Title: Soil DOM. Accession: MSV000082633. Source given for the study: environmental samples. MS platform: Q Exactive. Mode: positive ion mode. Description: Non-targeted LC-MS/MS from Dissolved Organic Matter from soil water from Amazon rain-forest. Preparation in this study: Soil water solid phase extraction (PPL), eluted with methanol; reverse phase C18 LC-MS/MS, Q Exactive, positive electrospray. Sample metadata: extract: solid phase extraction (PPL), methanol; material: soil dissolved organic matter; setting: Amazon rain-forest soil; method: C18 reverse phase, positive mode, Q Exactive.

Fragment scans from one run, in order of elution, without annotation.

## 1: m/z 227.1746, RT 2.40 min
227.1745 100
209.1640 23
209.1284 1
199.1180 2
181.0850 1
167.0691 1
163.0745 1
115.0747 1
114.0909 17
113.1069 4
97.0644 1
96.0804 22
79.0541 2

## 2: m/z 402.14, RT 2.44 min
385.1482 22
385.1072 40
367.1410 57
367.0988 100
367.0625 13
349.1273 53
349.0897 70
339.1400 12
339.1059 42
331.1160 35
331.0794 19
321.1328 34
321.0957 48
307.0813 17
303.1204 32
303.0842 25
293.1002 25
285.1110 26
277.1064 18
275.0899 25
261.0747 19
259.0950 19
243.1001 19
217.0856 23
215.0687 18
205.0837 17
177.0901 11
163.0747 18

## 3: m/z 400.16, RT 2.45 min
383.1355 57
383.0950 36
365.1594 19
365.1234 100
365.0824 62
347.1483 31
347.1113 78
347.0751 32
337.1277 36
337.0900 30
329.1363 22
329.1007 32
319.1158 60
319.0806 30
305.1022 22
301.1376 14
301.1049 42
291.0859 14
273.1107 37
259.0954 29
241.0845 14
231.1006 29
229.0846 14
213.0901 26
189.0899 14
185.0950 14
173.0957 22
159.0801 21

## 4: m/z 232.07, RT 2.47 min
215.0914 5
215.0396 100
208.9543 9
200.1060 5
197.0803 13
197.0289 6
190.0859 4
169.0852 7
151.0748 8
140.0698 5
135.0468 80
99.0438 4
81.0003 70

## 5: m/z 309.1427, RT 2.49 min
309.1431 100
292.1168 2
291.1682 1
291.1322 12
291.0946 3
277.1172 2
277.0802 2
273.1222 3
266.1002 3
265.1895 2
265.1537 2
265.1176 2
264.1213 1
263.1389 4
248.1745 2
247.1796 3
247.1426 4
245.1272 2
238.1063 8
220.1194 1
219.1486 3
219.1123 1
209.1281 2
205.0965 2
203.0690 1
193.1328 2
178.0857 2
175.0749 2

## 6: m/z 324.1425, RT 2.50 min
324.1435 100
307.1252 2
307.0936 3
306.1694 12
306.1331 29
306.0964 5
293.0855 7
292.1216 2
288.1567 4
288.1218 31
270.1115 3
265.0919 11
264.1225 2
262.1426 5
260.1278 2
257.1032 6
246.1107 9
237.0610 6
218.0808 2
214.0866 2
196.0958 14
194.0800 4
192.0639 3
180.0646 5
154.0493 6
152.0699 5
111.0436 3
109.0642 5

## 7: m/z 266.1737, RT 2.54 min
266.1737 100
248.1629 9
248.1255 7
248.1049 1
248.0915 4
238.1064 3
231.1370 3
231.1003 1
230.1533 2
222.1003 2
221.0920 1
220.1324 5
220.0972 1
208.0962 1
206.1156 2
206.0794 1
204.1022 1
203.1430 1
202.1218 1
192.1001 1
178.0850 1
174.1121 5
162.0905 1
158.1172 1
156.1018 1
136.1113 5
131.0695 4
91.0538 27

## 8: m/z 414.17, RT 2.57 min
397.1520 25
397.1093 56
379.1445 60
379.0979 100
361.1273 61
361.0887 39
351.1071 36
343.1193 34
333.1267 39
333.0969 42
319.1170 18
319.0799 19
315.1215 30
315.0851 21
305.1000 22
297.1103 19
291.0856 21
287.1261 19
273.1109 17
273.0752 23
259.0948 22
255.1017 20
245.0802 19
243.1005 18
213.0893 18
201.0903 26
177.0542 18
173.0956 18

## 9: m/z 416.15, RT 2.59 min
399.1308 38
381.1546 24
381.1170 100
381.0698 33
363.1408 38
363.1055 60
363.0686 16
353.1234 35
353.0852 18
345.1319 23
345.0941 26
335.1109 50
335.0750 17
321.0952 17
317.1367 20
317.1002 23
307.1162 17
307.0787 19
293.1002 17
289.1050 23
275.0902 22
273.1107 22
255.1007 16
247.0948 19
243.1000 21
229.0848 21
201.0898 16
175.0747 16

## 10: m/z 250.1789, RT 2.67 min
250.1791 100
232.1687 2
232.1317 4
232.0948 3
214.1219 2
204.1372 7
190.0854 2
158.1169 23
91.0539 52

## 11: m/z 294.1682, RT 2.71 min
294.1689 100
276.1584 23
276.1237 8
276.0906 2
258.1476 49
258.1241 2
248.1648 2
248.1273 3
234.1481 8
232.1325 4
232.0966 1
230.1165 16
218.1167 2
216.1000 8
192.1008 2
189.1261 2
176.1062 2
164.0702 3
152.0704 11
150.0540 2
147.1156 2
138.0546 8
135.1163 4
125.0955 2
124.0388 15
112.0388 4

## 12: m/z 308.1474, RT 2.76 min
308.1483 100
290.1732 3
290.1380 25
290.1023 7
272.1269 22
264.1594 2
263.1010 4
262.1425 6
262.1078 2
254.1162 5
248.1280 4
244.1319 32
244.1079 2
230.1174 5
218.0800 5
216.1014 5
209.0799 3
206.0810 2
202.0854 6
188.0691 3
178.1064 2
165.0905 2
162.0543 2
160.0963 4
152.0706 4
138.0544 4
124.0387 11
100.0753 2

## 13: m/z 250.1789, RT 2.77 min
250.1790 100
232.1693 2
232.0922 2
214.1578 2
204.1375 2
158.1169 25
91.0538 55

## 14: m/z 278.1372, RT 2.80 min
278.1375 100
261.0853 1
260.1632 3
260.1277 12
260.1026 1
260.0895 1
249.1472 1
246.1116 1
246.0895 2
243.0850 3
242.1168 1
233.0928 1
232.1329 4
232.0969 1
218.1163 9
216.1018 1
197.0793 1
178.0855 1
176.0695 2
172.1118 1
162.0543 1
152.0698 9
138.0544 1
127.0750 1
124.0386 1
120.0803 1
109.0643 18
102.0545 3

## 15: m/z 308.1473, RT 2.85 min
308.1483 100
290.1738 4
290.1380 34
290.1038 4
272.1569 2
272.1267 32
263.1009 4
262.1425 8
254.1163 8
248.1274 5
244.1320 48
230.1168 3
230.0807 2
220.0964 3
218.0798 6
216.1015 5
202.0850 9
192.1007 3
178.1067 3
167.0700 2
162.0545 5
160.0965 4
152.0698 3
150.0542 3
138.0542 5
124.0387 15
98.0596 3

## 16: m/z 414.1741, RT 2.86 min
414.1712 62
397.1491 33
397.1058 62
379.1441 74
379.0950 91
361.1645 24
361.1269 100
361.0895 36
351.1421 22
351.1053 41
343.1163 33
333.1277 57
333.1008 50
319.1162 24
319.0789 23
315.1205 51
315.0846 28
301.1064 21
297.1102 22
287.1256 27
287.0903 29
273.1106 25
259.0950 28
255.1001 24
245.1164 23
243.1011 26
175.0745 26
130.1582 59

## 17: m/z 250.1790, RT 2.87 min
250.1791 100
158.1170 27
91.0539 58

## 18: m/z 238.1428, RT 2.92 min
238.1430 57
165.0540 100

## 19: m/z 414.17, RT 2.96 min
414.1641 41
397.1567 46
397.1040 43
379.1380 100
379.1000 73
361.1273 79
361.0893 44
351.1431 28
351.1060 45
343.1166 37
333.1324 49
333.0948 40
319.1174 24
315.1204 42
315.0840 22
305.1379 19
305.1004 26
301.1060 21
287.1266 30
273.1110 34
273.0739 20
269.1160 19
255.1010 20
245.0797 22
231.1008 22
227.1061 18
173.0956 19
130.1586 89

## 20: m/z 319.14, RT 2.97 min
301.1522 11
301.1160 47
301.0817 6
287.1005 4
283.1056 7
273.1195 8
261.1299 100
259.1078 12
257.1271 12
255.1124 6
241.0966 9
239.0766 7
183.0138 24
160.0748 12
119.0521 27
103.0205 6

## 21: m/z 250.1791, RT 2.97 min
250.1791 100
158.1170 27
91.0539 57

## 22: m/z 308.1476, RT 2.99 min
308.1484 100
290.1747 5
290.1379 31
290.1037 4
272.1270 32
262.1420 11
254.1168 8
244.1322 49
230.1171 4
220.1324 3
218.0800 7
216.1016 4
206.0807 3
202.0846 9
192.1010 4
162.0546 5
152.0703 3
138.0541 6
124.0389 17
121.1009 2
112.0389 1

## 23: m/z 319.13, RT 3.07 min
319.1276 100
301.1525 7
301.1169 43
301.0814 4
287.1021 3
283.1054 9
274.1063 4
273.1214 5
266.1096 2
265.0967 6
259.1062 5
257.1632 2
257.1266 4
255.1131 8
241.0983 5
239.0763 6
229.0972 3
213.0897 1
211.0861 6
201.1022 2
187.0865 4
183.0141 10
172.0747 2
160.0752 16
135.0799 2
119.0520 20
103.0208 5
99.0434 2

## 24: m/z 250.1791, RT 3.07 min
250.1791 100
158.1170 27
91.0539 56

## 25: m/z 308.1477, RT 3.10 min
308.1483 100
290.1727 3
290.1373 31
290.1054 3
272.1267 33
262.1432 9
254.1165 9
244.1322 59
230.1168 4
220.1326 2
218.0802 6
216.1010 5
206.0805 2
202.0853 11
192.1012 3
190.0855 2
162.0544 5
152.0701 2
150.0544 3
138.0542 5
124.0388 19
121.1008 2
109.0644 2

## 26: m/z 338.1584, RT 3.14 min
338.1596 100
321.0975 3
320.1853 7
320.1485 38
320.1136 7
302.1375 54
292.1542 10
292.1194 3
284.1260 7
274.1426 81
274.1121 4
270.1115 4
260.1270 4
256.0970 5
253.1081 7
248.0909 4
246.1124 3
243.1235 7
242.1171 6
232.0970 6
228.1015 7
226.1219 17
214.0853 6
203.1064 3
192.0644 7
182.0807 5
168.0648 7
154.0494 19

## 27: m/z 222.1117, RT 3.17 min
222.1118 100
204.1384 1
204.1011 15
204.0652 2
194.1167 16
178.1222 1
176.1420 1
176.1063 13
163.0750 3
163.0390 1
162.0907 2
162.0546 1
152.0702 1
149.0594 5
136.0750 6
115.0748 1

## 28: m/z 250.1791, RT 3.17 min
250.1791 100
158.1170 27
91.0539 58

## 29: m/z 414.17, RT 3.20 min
397.1559 46
397.1024 44
379.1373 100
379.0996 64
361.1270 74
361.0896 27
351.1416 34
351.1073 35
343.1528 19
343.1155 30
333.1317 54
333.0945 30
315.1209 42
315.0851 17
301.1062 20
297.1108 26
289.1063 18
287.1259 34
287.0900 20
273.1108 30
273.0752 17
271.0949 18
255.1019 28
245.1152 22
231.1009 18
227.1057 27
189.0900 21
185.0951 19

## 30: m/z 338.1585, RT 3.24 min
338.1589 100
321.0957 3
320.1853 7
320.1489 48
320.1120 6
302.1367 62
302.1030 4
292.1532 10
284.1266 8
274.1424 90
270.1116 4
256.0961 5
253.1085 8
252.1010 3
248.0906 5
243.1233 11
242.1169 5
232.0965 7
228.1015 9
226.1217 19
214.0858 6
203.1055 5
192.0647 5
182.0802 4
168.0647 6
154.0492 23
109.0643 3
98.0595 5

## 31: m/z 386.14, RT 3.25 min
369.1586 34
369.1134 76
351.1427 93
351.1057 100
333.1321 79
333.0947 51
323.1110 54
315.1209 40
309.0957 20
305.1363 44
305.1000 53
291.1212 23
287.1267 40
287.0901 27
277.1059 32
273.1111 24
263.1270 21
263.0904 23
261.1112 26
259.1308 23
259.0959 33
245.1156 23
245.0798 21
231.1005 21
227.1056 23
189.0903 23
175.0747 21
173.0954 26

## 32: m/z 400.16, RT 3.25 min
383.1322 57
365.1588 25
365.1214 100
365.0841 21
347.1480 34
347.1108 50
337.1263 35
337.0889 14
329.1366 21
329.0998 17
319.1524 15
319.1163 46
305.1006 17
301.1418 19
301.1053 27
291.1207 21
287.0893 17
283.1308 14
277.1062 13
273.1103 20
259.0951 19
245.1164 14
231.1006 19
215.1061 16
213.0902 13
203.1060 13
189.0898 15
173.0951 14

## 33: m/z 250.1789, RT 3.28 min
250.1789 100
204.1007 2
158.1169 28
91.0538 59

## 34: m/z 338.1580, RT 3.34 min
338.1586 100
320.1855 8
320.1479 48
320.1121 7
303.1219 4
302.1367 63
292.1527 7
284.1261 9
274.1423 98
271.1188 3
270.1108 5
260.1272 4
256.0963 5
253.1082 8
248.0906 5
246.1119 4
243.1236 11
242.1178 5
232.0958 9
228.1010 9
226.1216 23
214.0846 7
203.1060 3
192.0646 6
182.0803 6
168.0650 8
154.0493 27
142.0496 3

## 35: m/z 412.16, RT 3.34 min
395.1319 72
377.1600 35
377.1213 100
359.1488 29
359.1090 50
349.1277 35
341.1370 21
341.1000 15
331.1520 20
331.1157 53
317.1011 18
315.1212 14
313.1419 25
313.1048 25
303.1198 17
299.1257 15
299.0896 16
287.1266 18
285.1099 25
271.1306 14
271.0950 24
243.1000 24
241.1215 14
229.1218 13
227.1061 18
215.1058 15
203.0695 13
199.1107 16

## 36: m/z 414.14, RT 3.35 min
397.1539 48
397.1004 26
379.1373 100
379.0992 50
361.1646 18
361.1270 73
361.0892 22
351.1400 27
351.1092 24
343.1533 17
343.1161 27
333.1317 51
333.0941 28
319.1165 21
315.1208 37
297.1107 16
291.1212 15
287.1258 15
287.0901 19
273.1107 23
259.0954 19
255.1005 17
245.1157 17
243.1000 15
227.1056 17
217.0860 17
201.0899 16
173.0956 16

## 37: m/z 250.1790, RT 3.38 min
250.1789 100
158.1169 26
91.0538 57

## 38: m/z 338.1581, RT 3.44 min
338.1588 82
320.1482 43
302.1370 61
292.1529 7
284.1267 9
274.1424 100
271.1192 4
256.0957 6
253.1087 9
248.0907 4
243.1244 13
232.0959 7
228.1010 9
226.1218 22
214.0853 9
203.1057 5
192.0644 6
182.0803 4
168.0648 7
154.0493 27

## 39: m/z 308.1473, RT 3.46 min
308.1481 58
290.1376 14
248.1268 24
182.0804 47
154.0492 7
109.0643 100

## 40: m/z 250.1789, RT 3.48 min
250.1789 100
158.1169 30
91.0538 61

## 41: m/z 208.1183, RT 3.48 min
208.1183 100
193.0950 3
181.0712 17
164.0687 2
163.0607 4
149.0591 1
143.9962 8
125.9856 3
120.9802 2
102.9698 5
84.9594 20

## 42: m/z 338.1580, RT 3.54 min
338.1583 100
320.1808 3
320.1478 63
320.1152 3
302.1370 55
292.1527 18
284.1269 6
274.1422 75
271.1191 5
260.1270 5
256.0954 4
253.1085 8
248.0904 11
243.1238 9
232.0958 12
228.1007 8
226.1215 17
222.1110 6
214.0853 5
203.1055 3
200.0676 3
192.0642 6
187.0615 4
182.0803 4
168.0651 7
162.0540 3
154.0492 35
142.0493 3

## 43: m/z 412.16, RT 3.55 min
395.1710 24
395.1302 79
377.1592 56
377.1212 100
377.0825 15
359.1480 40
359.1104 56
349.1269 40
341.1371 19
331.1519 22
331.1157 57
317.1004 19
313.1421 24
313.1043 22
303.1205 23
299.1250 18
289.1053 17
287.1279 19
285.1100 27
271.0948 22
269.1160 16
261.1111 16
257.1162 17
243.1004 20
227.1057 16
201.0889 19
189.0902 15
175.0746 15

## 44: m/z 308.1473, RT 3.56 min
308.1476 47
290.1370 9
248.1268 22
182.0803 48
154.0491 7
109.0643 100

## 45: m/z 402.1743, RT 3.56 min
385.2050 18
385.1464 10
385.1097 7
367.1372 36
367.0995 19
349.1266 29
349.0891 9
339.1425 8
339.1059 11
331.1157 12
321.1319 16
321.0948 13
307.1161 8
303.1208 13
293.1003 8
289.1058 7
275.1267 7
261.1118 9
247.0956 7
215.1053 7
201.0905 8
177.1112 14
147.0642 11
133.0854 49
131.0697 16
103.0385 100
89.0594 66
87.0438 30

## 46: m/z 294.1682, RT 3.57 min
294.1686 100
276.1581 27
276.1236 2
262.0689 2
258.1476 55
250.1984 2
234.1478 8
230.1166 11
216.1010 16
206.0802 2
202.1426 2
194.0800 2
192.1010 2
189.1264 2
166.0853 2
164.0699 4
152.0701 5
138.0542 7
135.1160 4
124.0387 18
112.0390 2
91.0538 5

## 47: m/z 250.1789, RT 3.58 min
250.1788 100
158.1168 29
91.0538 61

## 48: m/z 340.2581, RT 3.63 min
340.2578 86
322.2472 100
322.0700 4
227.1745 21
226.1906 6
209.1639 54
114.0908 25
113.1068 11
96.0803 23

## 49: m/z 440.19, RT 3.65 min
440.1933 52
423.1778 40
423.1177 75
405.1605 100
405.1064 93
387.1439 82
387.0982 43
377.1597 27
377.1179 56
369.1330 33
359.1491 48
359.1092 49
345.1316 33
341.1365 42
327.1219 24
317.1369 22
315.1217 24
313.1057 29
299.1258 35
295.1320 27
281.1155 27
271.0951 29
248.0906 22
243.0999 26
239.1058 22
227.1056 22
201.0897 27
199.1108 22

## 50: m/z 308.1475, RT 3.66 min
308.1476 47
290.1369 8
248.1270 23
182.0804 47
154.0492 7
109.0643 100

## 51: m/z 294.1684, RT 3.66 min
294.1687 100
276.1579 29
276.1237 3
262.0695 4
258.1476 58
250.1983 8
248.1269 2
234.1478 8
230.1162 12
218.1167 2
216.1011 15
202.1432 5
194.0799 2
164.0700 5
152.0699 6
150.0544 2
147.1168 2
138.0544 7
135.1161 5
124.0388 18
112.0385 2
91.0538 12
